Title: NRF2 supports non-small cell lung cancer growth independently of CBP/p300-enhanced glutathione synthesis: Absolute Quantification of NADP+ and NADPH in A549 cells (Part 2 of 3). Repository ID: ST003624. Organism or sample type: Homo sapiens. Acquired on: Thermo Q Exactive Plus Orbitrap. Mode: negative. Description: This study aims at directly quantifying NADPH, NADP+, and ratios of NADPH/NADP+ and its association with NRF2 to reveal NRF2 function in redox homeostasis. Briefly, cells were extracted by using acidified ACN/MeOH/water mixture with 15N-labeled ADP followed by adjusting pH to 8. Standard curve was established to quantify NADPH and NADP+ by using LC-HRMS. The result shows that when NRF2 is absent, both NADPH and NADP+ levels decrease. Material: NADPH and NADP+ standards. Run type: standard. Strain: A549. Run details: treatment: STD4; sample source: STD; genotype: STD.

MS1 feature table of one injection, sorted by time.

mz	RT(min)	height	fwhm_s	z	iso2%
156.944	8.49	1.1e6	3	-	-
132.982	8.49	4.7e5	2	-	-
141.012	8.49	2.9e5	6	-	-
175.043	8.50	1.0e6	3	-	-
73.030	8.51	4.2e5	2	-	-
96.978	8.51	3.3e4	46	-	-
299.013	8.52	3.8e4	5	-	-
216.982	8.52	3.8e4	14	-	-
99.007	8.53	2.0e5	2	-	-
73.030	8.54	4.0e5	3	-	-
94.981	8.54	1.1e6	5	-	-
132.982	8.54	4.6e5	4	-	-
216.977	8.55	2.6e4	9	-	-
175.043	8.56	1.0e6	5	-	-
156.944	8.56	1.1e6	4	-	-
243.368	8.56	2.8e4	4	-	-
73.030	8.57	3.4e5	2	-	-
141.030	8.58	3.7e4	4	-	-
217.026	8.58	3.4e4	3	-	-
132.982	8.61	4.5e5	2	-	-
141.013	8.61	2.9e5	7	-	-
94.981	8.61	1.1e6	3	-	-
156.944	8.63	1.1e6	7	-	-
61.988	8.63	9.9e5	7	-	-
99.007	8.63	2.2e5	7	-	-
68.996	8.63	1.2e5	19	-	-
217.034	8.65	3.1e4	5	-	-
76.970	8.65	3.1e5	4	-	-
172.966	8.65	7.6e4	22	-	-
299.013	8.65	3.2e4	5	-	-
94.981	8.66	1.1e6	10	-	-
492.991	8.66	3.1e4	11	-	-
217.026	8.67	3.4e4	3	-	-
175.043	8.69	9.7e5	9	-	-
173.962	8.70	3.3e4	16	-	-
202.030	8.70	2.6e4	10	-	-
76.970	8.71	2.8e5	3	-	-
154.942	8.71	1.2e5	10	-	-
217.036	8.71	2.9e4	8	-	-
155.947	8.73	1.5e6	2	-	-
132.982	8.73	4.7e5	4	-	-
99.007	8.73	2.1e5	4	-	-
216.982	8.73	4.3e4	14	-	-
141.012	8.73	3.0e5	6	-	-
156.944	8.75	1.1e6	3	-	-
143.021	8.76	3.1e5	6	-	-
76.970	8.76	2.9e5	3	-	-
216.972	8.76	3.0e4	3	-	-
61.988	8.77	9.9e5	5	-	-
154.956	8.77	4.0e4	4	-	-
299.013	8.77	3.0e4	2	-	-
132.982	8.79	4.4e5	5	-	-
76.970	8.79	2.9e5	3	-	-
154.941	8.79	1.1e5	6	-	-
99.007	8.79	2.3e5	7	-	-
68.996	8.79	1.2e5	11	-	-
116.929	8.81	2.1e5	16	-	-
540.002	8.81	2.9e4	7	-	-
61.988	8.82	9.5e5	2	-	-
156.944	8.83	9.9e5	3	-	-
217.027	8.84	3.7e4	3	-	-
61.988	8.85	9.8e5	5	-	-
141.012	8.85	3.1e5	12	-	-
172.951	8.85	8.0e4	13	-	-
154.956	8.85	6.9e4	3	-	-
156.944	8.86	9.8e5	2	-	-
155.947	8.87	1.5e6	2	-	-
175.043	8.87	9.6e5	4	-	-
299.013	8.88	3.2e4	4	-	-
175.043	8.89	9.9e5	2	-	-
172.966	8.89	7.2e4	12	-	-
73.030	8.90	4.1e5	2	-	-
155.947	8.91	1.5e6	5	-	-
142.018	8.91	2.9e4	3	-	-
156.944	8.91	9.8e5	2	-	-
175.043	8.91	9.6e5	6	-	-
99.007	8.91	2.0e5	1	-	-
217.026	8.92	3.8e4	5	-	-
141.012	8.93	3.2e5	11	-	-
83.025	8.95	2.0e5	8	1	-
172.951	8.95	8.2e4	10	-	-
172.951	8.95	8.2e4	7	-	-
94.981	8.95	1.1e6	15	-	-
156.944	8.95	1.0e6	5	-	-
142.018	8.95	2.6e4	5	-	-
61.988	8.97	9.9e5	14	-	-
132.982	8.98	4.6e5	6	-	-
172.966	8.99	6.3e4	6	-	-
155.952	8.99	2.7e4	8	-	-
141.028	9.00	4.1e4	34	-	-
141.012	9.01	2.9e5	7	-	-
154.941	9.01	1.3e5	11	-	-
143.021	9.02	3.0e5	9	-	-
68.996	9.03	1.1e5	4	-	-
60.020	9.03	3.6e4	1	-	-
132.982	9.04	4.3e5	2	1	-
172.966	9.04	7.0e4	6	-	-
156.944	9.05	1.1e6	4	-	-
175.043	9.05	1.0e6	9	-	-
216.982	9.05	3.7e4	3	-	-
